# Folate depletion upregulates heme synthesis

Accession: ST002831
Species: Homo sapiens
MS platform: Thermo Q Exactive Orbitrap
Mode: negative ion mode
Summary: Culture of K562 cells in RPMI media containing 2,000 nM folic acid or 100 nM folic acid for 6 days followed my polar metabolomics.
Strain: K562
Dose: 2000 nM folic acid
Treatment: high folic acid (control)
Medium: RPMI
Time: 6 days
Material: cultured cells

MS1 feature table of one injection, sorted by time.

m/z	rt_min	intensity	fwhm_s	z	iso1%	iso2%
365.072	8.51	3.4e5	13	-	-	-
387.053	8.51	3.3e5	15	-	-	-
101.005	8.51	3.1e5	13	-	-	-
321.049	8.51	2.9e5	5	-	-	-
126.904	8.51	2.8e5	15	-	-	-
279.078	8.51	2.3e5	30	-	-	-
198.041	8.51	2.2e5	13	-	-	-
257.078	8.51	2.1e5	13	-	-	-
189.052	8.51	2.1e5	9	-	-	-
321.083	8.51	2.0e5	15	-	-	-
226.035	8.51	2.0e5	6	-	-	-
184.025	8.51	1.6e5	15	-	-	-
264.072	8.51	1.4e5	4	-	-	-
234.025	8.51	1.4e5	7	-	-	-
348.087	8.51	1.4e5	6	-	-	-
236.077	8.51	1.3e5	6	-	-	-
272.041	8.51	1.3e5	15	-	-	-
268.800	8.51	1.3e5	6	-	-	-
317.051	8.51	1.2e5	6	-	-	-
254.031	8.51	1.1e5	4	-	-	-
304.067	8.51	1.1e5	11	-	-	-
342.047	8.51	1.1e5	13	-	-	-
225.040	8.51	1.0e5	6	-	-	-
320.062	8.51	8.6e4	6	-	-	-
248.973	8.51	8.4e4	4	-	-	-
388.046	8.53	8.4e5	13	-	-	-
232.046	8.53	6.1e5	12	-	-	-
242.030	8.53	2.9e5	25	-	-	-
396.078	8.53	2.0e5	15	-	-	-
147.030	8.54	8.4e5	15	-	-	-
88.004	8.54	6.8e5	13	-	-	-
217.083	8.54	4.8e5	9	-	-	-
148.864	8.54	4.8e5	9	-	-	-
193.035	8.54	4.5e5	11	-	-	-
187.025	8.54	4.2e5	19	-	-	-
194.997	8.54	3.9e5	13	-	-	-
116.035	8.54	3.2e5	13	-	-	-
126.019	8.54	3.1e5	13	-	-	-
142.014	8.54	2.9e5	11	-	-	-
195.811	8.54	2.8e5	21	-	-	-
220.046	8.54	2.7e5	13	-	-	-
111.009	8.54	2.6e5	11	-	-	-
299.041	8.54	2.5e5	13	-	-	-
213.040	8.54	2.5e5	15	-	-	-
169.025	8.54	2.5e5	13	-	-	-
290.052	8.54	2.5e5	9	-	-	-
88.040	8.54	2.5e5	9	-	-	-
160.025	8.54	2.4e5	15	-	-	-
156.030	8.54	2.2e5	21	-	-	-
278.930	8.54	2.2e5	13	-	-	-
279.181	8.54	2.1e5	13	-	-	-
286.912	8.54	1.7e5	6	-	-	-
246.057	8.54	1.6e5	11	-	-	-
172.025	8.54	1.5e5	9	-	-	-
284.040	8.54	1.5e5	9	-	-	-
303.035	8.54	1.3e5	11	-	-	-
244.046	8.54	1.2e5	12	-	-	-
272.974	8.54	1.2e5	6	-	-	-
299.060	8.54	1.2e5	9	-	-	-
238.035	8.54	1.2e5	6	-	-	-
347.073	8.54	1.1e5	9	-	-	-
270.062	8.54	9.9e4	4	-	-	-
257.030	8.54	9.7e4	6	-	-	-
344.110	8.54	9.2e4	6	-	-	-
264.780	8.54	9.1e4	6	-	-	-
285.025	8.56	4.8e5	10	1	18	-
253.035	8.56	2.3e5	10	-	-	-
326.065	8.56	2.0e5	9	-	-	-
290.088	8.58	6.2e5	10	-	-	-
201.040	8.58	6.2e5	15	-	-	-
275.053	8.58	6.0e5	10	-	-	-
170.833	8.58	4.9e5	11	-	-	-
238.007	8.58	4.8e5	12	-	-	-
223.046	8.58	4.3e5	16	-	-	-
157.014	8.58	4.0e5	15	-	-	-
161.026	8.58	3.8e5	13	-	-	-
97.004	8.58	3.8e5	9	-	-	-
263.040	8.58	3.8e5	14	-	-	-
168.836	8.58	3.7e5	11	-	-	-
245.030	8.58	3.5e5	9	-	-	-
230.030	8.58	3.3e5	12	-	-	-
315.093	8.58	3.2e5	15	-	-	-
278.072	8.58	2.9e5	10	-	-	-
383.027	8.58	2.5e5	6	-	-	-
128.900	8.58	2.4e5	9	-	-	-
172.830	8.58	2.4e5	9	-	-	-
300.036	8.58	2.3e5	11	-	-	-
247.045	8.58	2.3e5	4	-	-	-
96.922	8.58	2.0e5	11	-	-	-
319.007	8.58	1.9e5	6	-	-	-
235.046	8.58	1.9e5	6	-	-	-
316.981	8.58	1.8e5	7	-	-	-
73.029	8.58	1.8e5	11	-	-	-
207.051	8.58	1.8e5	17	-	-	-
112.985	8.58	1.7e5	6	-	-	-
231.062	8.58	1.7e5	6	-	-	-
234.062	8.58	1.6e5	11	-	-	-
282.025	8.58	1.4e5	6	-	-	-
327.057	8.58	1.4e5	9	-	-	-
360.057	8.58	1.4e5	6	-	-	-
258.025	8.58	1.4e5	6	-	-	-
283.030	8.58	1.4e5	3	-	-	-
423.076	8.58	1.4e5	13	-	-	-
288.036	8.58	1.3e5	7	-	-	-
277.057	8.58	1.3e5	9	-	-	-
323.063	8.58	1.2e5	13	-	-	-
375.093	8.58	1.2e5	9	-	-	-
262.784	8.58	1.2e5	6	-	-	-
337.058	8.58	1.2e5	6	-	-	-
243.062	8.58	1.2e5	11	-	-	-
260.787	8.58	1.1e5	6	-	-	-
160.030	8.58	1.1e5	9	-	-	-
248.054	8.58	1.1e5	6	-	-	-
299.052	8.58	1.1e5	13	-	-	-
467.102	8.58	1.0e5	6	-	-	-
257.066	8.58	1.0e5	15	-	-	-
233.049	8.58	9.5e4	6	-	-	-
362.073	8.58	8.8e4	9	-	-	-
288.072	8.58	8.3e4	4	-	-	-
256.009	8.58	8.2e4	11	-	-	-
494.095	8.60	4.2e5	5	1	17	-
291.035	8.60	2.6e5	11	-	-	-
327.036	8.60	2.5e5	4	-	-	-
369.013	8.60	2.2e5	9	-	-	-
382.030	8.60	1.2e5	9	-	-	-
279.082	8.60	1.2e5	9	-	-	-
346.058	8.60	1.0e5	9	-	-	-
493.099	8.60	9.4e4	5	-	-	-
298.057	8.62	7.4e5	14	-	-	-
218.067	8.62	4.1e5	13	-	-	-
379.069	8.62	3.9e5	8	1	6	-
228.051	8.62	3.3e5	9	-	-	-
357.030	8.62	3.2e5	17	1	23	-
127.003	8.62	2.9e5	19	-	-	-
240.014	8.62	2.6e5	20	-	-	-
241.035	8.62	2.5e5	10	-	-	-
381.085	8.62	2.4e5	5	-	-	-
305.051	8.62	2.2e5	10	-	-	-
542.099	8.62	2.0e5	12	-	-	-
248.046	8.62	1.8e5	14	-	-	-
391.033	8.62	1.8e5	6	-	-	-
138.019	8.62	1.8e5	28	-	-	-
124.988	8.62	1.7e5	17	-	-	-
186.041	8.62	1.7e5	9	-	-	-
270.038	8.62	1.6e5	6	-	-	-
221.030	8.62	1.6e5	6	-	-	-
231.051	8.62	1.5e5	10	-	-	-
389.050	8.62	1.4e5	13	-	-	-
108.937	8.62	1.4e5	9	-	-	-
237.124	8.62	1.4e5	10	-	-	-
239.019	8.62	1.2e5	12	-	-	-
237.004	8.62	1.1e5	9	-	-	-
289.057	8.62	1.1e5	12	-	-	-
259.046	8.62	9.6e4	10	-	-	-
378.072	8.62	9.4e4	9	-	-	-
265.056	8.62	8.9e4	6	-	-	-
466.106	8.62	8.9e4	4	-	-	-
302.051	8.63	2.5e5	20	-	-	-
367.105	8.63	2.2e5	8	-	-	-
243.014	8.63	1.3e5	10	-	-	-
349.040	8.63	9.3e4	7	-	-	-
211.025	8.65	6.1e5	21	-	-	-
467.046	8.65	3.4e5	9	1	18	-
419.066	8.65	2.9e5	11	1	21	-
243.051	8.65	2.5e5	13	-	-	-
208.953	8.65	1.5e5	21	-	-	-
367.048	8.65	1.4e5	25	-	-	-
503.142	8.65	8.8e4	11	-	-	-
349.089	8.65	8.5e4	11	-	-	-
200.020	8.65	8.0e4	15	-	-	-
400.079	8.65	8.0e4	6	-	-	-
308.099	8.67	7.5e5	14	1	14	-
293.049	8.69	7.4e5	10	1	8	-
439.148	8.69	5.2e5	12	1	21	-
331.071	8.69	2.9e5	11	1	19	-
183.030	8.69	2.3e5	13	-	-	-
326.051	8.69	1.7e5	14	-	-	-
130.087	8.69	1.4e5	52	-	-	-
255.014	8.69	1.4e5	13	-	-	-
199.805	8.69	1.2e5	9	-	-	-
132.868	8.69	1.2e5	32	-	-	-
261.061	8.72	2.4e5	13	1	16	-
134.988	8.72	1.9e5	11	-	-	-
190.987	8.72	1.5e5	11	-	-	-
188.056	8.72	1.4e5	11	-	-	-
219.070	8.72	1.1e5	11	-	-	-
228.015	8.72	1.1e5	12	-	-	-
307.084	8.72	9.8e4	6	-	-	-
279.028	8.72	9.6e4	6	-	-	-
78.958	8.72	9.3e4	9	-	-	-
664.119	8.76	6.9e5	13	1	25	-
267.025	8.76	5.2e5	17	-	-	-
196.025	8.76	4.0e5	17	-	-	-
262.074	8.76	4.0e5	10	1	9	-
229.035	8.76	2.5e5	47	-	-	-
607.175	8.76	1.6e5	6	1	18	-
129.092	8.76	1.0e5	62	-	-	-
74.025	8.76	9.8e4	9	-	-	-
302.101	8.79	1.9e5	12	-	-	-
171.013	8.79	1.5e5	11	-	-	-
331.555	8.79	1.3e5	13	-	-	-
119.054	8.79	1.3e5	13	-	-	-
182.993	8.79	1.1e5	15	-	-	-
135.038	8.79	1.1e5	19	-	-	-
192.041	8.79	1.0e5	11	-	-	-
123.061	8.79	8.1e4	9	-	-	-
293.075	8.81	3.3e5	13	-	-	-
411.165	8.81	3.1e5	10	1	11	-
549.174	8.81	2.6e5	12	1	17	35
227.020	8.81	1.3e5	25	-	-	-
295.073	8.81	9.1e4	14	-	-	-
375.154	8.81	8.1e4	10	-	-	-
346.127	8.81	8.0e4	12	-	-	-
328.116	8.83	5.2e5	13	1	13	-
152.996	8.83	5.1e5	13	-	-	-
382.550	8.83	4.8e5	13	2	26	-
78.959	8.83	4.5e5	9	-	-	-
135.025	8.83	4.2e5	11	-	-	-
211.001	8.83	3.9e5	15	-	-	-
181.027	8.83	3.4e5	13	-	-	-
125.001	8.83	2.4e5	13	-	-	-
241.072	8.83	2.1e5	11	-	-	-
316.116	8.83	2.1e5	13	1	16	33
166.054	8.83	1.9e5	66	-	-	-
230.019	8.83	1.8e5	12	-	-	-
387.154	8.83	1.7e5	9	-	-	-
213.017	8.83	1.6e5	15	-	-	-
167.011	8.83	1.6e5	13	-	-	-
244.046	8.83	1.5e5	16	-	-	-
249.109	8.83	1.3e5	13	-	-	-
228.964	8.83	1.3e5	10	-	-	-
115.040	8.83	1.1e5	43	-	-	-
268.029	8.83	8.5e4	15	-	-	-
513.198	8.85	1.4e5	9	1	27	-
177.040	8.87	6.2e5	11	-	-	-
101.024	8.87	5.3e5	28	-	-	-
369.085	8.87	4.2e5	6	1	15	-
88.040	8.87	2.7e5	17	-	-	-
436.159	8.87	2.6e5	12	-	-	-
766.112	8.87	2.3e5	17	-	-	-
422.143	8.87	2.2e5	9	1	18	-
171.014	8.87	2.1e5	11	-	-	-
300.085	8.87	1.9e5	11	-	-	-
254.697	8.87	1.8e5	7	-	-	-
699.229	8.87	1.7e5	11	-	-	-
319.030	8.87	1.6e5	22	-	-	-
258.061	8.87	1.4e5	15	-	-	-
294.082	8.87	1.3e5	24	-	-	-
226.964	8.87	1.2e5	13	-	-	-
310.114	8.87	1.1e5	15	-	-	-
387.165	8.87	1.1e5	9	-	-	-
222.062	8.87	9.7e4	6	-	-	-
530.175	8.87	9.5e4	9	-	-	-
99.020	8.87	8.9e4	11	-	-	-
338.078	8.90	7.1e5	9	-	-	-
330.027	8.90	2.6e5	7	-	-	-
207.002	8.90	2.1e5	15	-	-	-
111.020	8.90	1.5e5	15	-	-	-
384.154	8.90	8.8e4	10	-	-	-
464.105	8.90	8.6e4	11	-	-	-
156.991	8.90	8.4e4	9	-	-	-
417.096	8.90	7.9e4	6	-	-	-
299.020	8.92	2.3e5	10	-	-	-
365.053	8.92	1.3e5	11	-	-	-
411.095	8.92	1.0e5	11	1	45	-
536.100	8.92	8.5e4	11	-	-	-
199.036	8.94	8.0e5	17	1	8	-
352.093	8.94	6.5e5	12	-	-	-
169.014	8.94	6.4e5	17	-	-	-
381.085	8.94	4.6e5	12	1	16	-
199.025	8.94	4.5e5	17	-	-	-
166.998	8.94	2.1e5	22	-	-	-
155.046	8.94	1.5e5	17	-	-	-
317.062	8.94	1.5e5	12	-	-	-
98.001	8.94	1.3e5	11	-	-	-
141.019	8.94	1.2e5	9	-	-	-
275.088	8.94	1.1e5	23	-	-	-
264.072	8.94	8.0e4	18	-	-	-
351.093	8.96	2.8e5	13	-	-	-
393.030	8.96	1.4e5	7	-	-	-
351.074	8.97	7.7e5	15	1	12	-
233.030	8.97	4.4e5	18	-	-	-
189.040	8.97	3.2e5	15	-	-	-
344.043	8.97	3.0e5	11	1	25	-
245.041	8.97	1.7e5	13	-	-	-
216.051	8.97	1.7e5	19	-	-	-
379.069	8.97	1.5e5	14	1	10	-
307.085	8.97	1.3e5	9	-	-	-
425.111	8.97	1.3e5	13	-	-	-
269.014	8.97	1.2e5	9	-	-	-
241.035	8.97	1.2e5	14	-	-	-
336.074	8.97	1.1e5	11	-	-	-
329.015	8.97	1.1e5	14	-	-	-
380.088	8.97	1.0e5	12	-	-	-
358.078	8.97	8.7e4	12	-	-	-
362.036	8.97	8.6e4	13	-	-	-
125.024	8.97	8.6e4	28	-	-	-
287.041	8.97	8.4e4	12	-	-	-
337.058	8.97	8.0e4	14	-	-	-
373.042	8.97	7.9e4	24	-	-	-
262.056	8.99	4.5e5	16	1	11	-
395.100	8.99	2.6e5	11	1	15	-
192.051	9.01	4.2e5	13	-	-	-
218.030	9.01	3.1e5	13	-	-	-
95.014	9.01	1.3e5	24	-	-	-
335.062	9.01	9.9e4	15	-	-	-
394.104	9.01	9.0e4	9	-	-	-
265.056	9.01	9.0e4	17	-	-	-
238.007	9.01	8.5e4	13	-	-	-
288.036	9.03	7.5e5	14	1	13	-
351.110	9.03	1.1e5	9	-	-	-
502.146	9.03	9.7e4	9	-	-	-
179.056	9.05	5.0e5	28	-	-	-
419.067	9.05	4.6e5	10	1	21	-
503.142	9.05	4.2e5	10	1	15	-
239.003	9.05	3.8e5	12	-	-	-
143.035	9.05	2.6e5	24	-	-	-
227.031	9.05	2.2e5	10	-	-	-
275.053	9.05	2.1e5	9	-	-	-
234.062	9.05	2.0e5	12	-	-	-
119.035	9.05	1.7e5	19	-	-	-
168.043	9.05	1.7e5	13	-	-	-
396.079	9.05	1.4e5	12	-	-	-
401.056	9.05	1.2e5	10	-	-	-
427.127	9.05	1.2e5	7	-	-	-
375.115	9.05	1.2e5	10	-	-	-
418.072	9.05	1.2e5	10	-	-	-
321.046	9.05	1.1e5	16	-	-	-
303.036	9.05	9.8e4	14	-	-	-
316.981	9.05	8.8e4	11	-	-	-
103.999	9.05	8.3e4	24	-	-	-
321.083	9.07	3.0e5	11	-	-	-
274.020	9.07	2.0e5	9	-	-	-
197.009	9.08	4.8e5	41	-	-	-
161.045	9.08	4.7e5	15	-	-	-
318.047	9.08	4.4e5	12	1	17	-
343.031	9.08	3.6e5	15	1	13	-
377.063	9.08	3.6e5	10	-	-	-
171.041	9.08	3.5e5	15	-	-	-
263.040	9.08	3.4e5	14	-	-	-
159.030	9.08	2.9e5	19	-	-	-
172.025	9.08	2.8e5	13	-	-	-
366.109	9.08	2.6e5	11	-	-	-
274.057	9.08	2.4e5	18	-	-	-
290.052	9.08	2.4e5	12	-	-	-
287.052	9.08	2.3e5	12	-	-	-
246.062	9.08	2.1e5	13	-	-	-
351.057	9.08	1.8e5	11	-	-	-
114.056	9.08	1.7e5	45	-	-	-
333.046	9.08	1.6e5	23	-	-	-
283.030	9.08	1.6e5	12	-	-	-
257.030	9.08	1.4e5	12	-	-	-
255.062	9.08	1.4e5	10	-	-	-
247.046	9.08	1.4e5	12	-	-	-
235.057	9.08	1.2e5	8	-	-	-
231.098	9.08	1.2e5	9	-	-	-
115.004	9.08	1.2e5	13	-	-	-
261.025	9.08	1.1e5	13	-	-	-
273.025	9.08	1.1e5	10	-	-	-
112.004	9.08	1.0e5	22	-	-	-
149.045	9.08	1.0e5	15	-	-	-
919.208	9.08	1.0e5	13	-	-	-
325.068	9.08	9.6e4	13	-	-	-
300.036	9.08	9.3e4	22	-	-	-
154.014	9.08	9.2e4	13	-	-	-
314.052	9.08	9.0e4	22	-	-	-
241.012	9.08	9.0e4	14	-	-	-
133.014	9.08	8.9e4	17	-	-	-
238.035	9.08	8.6e4	17	-	-	-
158.535	9.08	8.0e4	11	-	-	-
282.061	9.10	4.8e5	11	1	16	-
348.057	9.10	4.4e5	16	1	12	-
317.051	9.10	3.7e5	13	-	-	-
249.061	9.10	3.1e5	17	-	-	-
336.057	9.10	2.9e5	11	-	-	-
362.073	9.10	2.7e5	13	1	15	-
357.049	9.10	1.9e5	19	-	-	-
427.100	9.10	1.8e5	9	-	-	-
306.047	9.10	1.7e5	13	-	-	-
684.087	9.10	1.7e5	11	1	31	-
562.036	9.10	1.5e5	11	1	16	-
386.073	9.10	1.3e5	11	-	-	-
257.041	9.10	1.2e5	12	-	-	-
698.082	9.10	1.2e5	11	-	-	-
417.068	9.10	1.2e5	11	-	-	-
307.033	9.10	8.9e4	10	-	-	-
304.067	9.12	7.0e5	13	1	12	-
382.104	9.12	6.2e5	7	-	-	-
165.019	9.12	5.3e5	17	-	-	-
121.029	9.12	3.7e5	39	-	-	-
73.569	9.12	3.6e5	13	-	-	-
297.073	9.12	2.7e5	10	-	-	-
73.568	9.12	2.7e5	13	-	-	-
91.022	9.12	2.7e5	312	-	-	-
248.041	9.12	2.6e5	13	-	-	-
250.056	9.12	2.4e5	11	-	-	-
407.094	9.12	2.3e5	11	1	24	-
256.046	9.12	2.3e5	12	-	-	-
662.604	9.12	2.0e5	9	-	-	-
373.053	9.12	1.8e5	11	-	-	-
